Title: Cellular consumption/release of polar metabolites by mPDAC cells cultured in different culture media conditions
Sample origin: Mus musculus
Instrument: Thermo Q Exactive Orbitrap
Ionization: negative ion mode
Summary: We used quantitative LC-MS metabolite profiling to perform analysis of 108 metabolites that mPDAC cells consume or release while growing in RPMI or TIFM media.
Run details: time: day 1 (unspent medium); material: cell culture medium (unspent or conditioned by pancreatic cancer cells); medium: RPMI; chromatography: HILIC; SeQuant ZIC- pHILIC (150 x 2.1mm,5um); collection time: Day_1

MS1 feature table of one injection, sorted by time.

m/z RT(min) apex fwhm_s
377.051 6.91 5.4e4 15
319.079 6.91 3.1e4 13
156.067 6.91 2.1e4 84
159.604 6.91 1.9e4 16
115.913 6.91 1.8e4 16
94.990 6.93 2.8e4 11
178.967 6.93 2.5e4 20
335.045 6.93 2.4e4 7
90.972 6.93 2.1e4 35
128.031 6.95 1.1e5 14
153.062 6.95 6.0e4 14
149.044 6.95 3.0e4 11
196.049 6.95 2.0e4 37
225.066 6.97 5.9e4 14
216.033 6.97 2.7e4 17
234.923 6.97 2.1e4 17
191.032 6.99 2.6e4 27
270.891 7.01 3.3e4 20
330.864 7.01 2.6e4 25
255.883 7.01 2.3e4 8
174.964 7.01 2.1e4 36
304.087 7.01 2.1e4 18
159.538 7.01 1.9e4 8
265.059 7.01 1.9e4 11
424.067 7.03 3.2e4 7
638.163 7.03 3.2e4 16
299.071 7.03 2.5e4 18
233.976 7.03 1.8e4 10
261.000 7.05 2.9e4 20
131.046 7.05 1.8e4 14
128.044 7.07 5.7e4 24
128.023 7.07 5.5e4 14
196.912 7.07 3.7e4 68
464.146 7.07 2.0e4 6
133.047 7.09 1.7e5 16
308.019 7.09 1.6e5 31
273.885 7.09 1.2e5 75
133.045 7.09 5.3e4 8
304.007 7.09 4.4e4 28
115.034 7.09 4.4e4 25
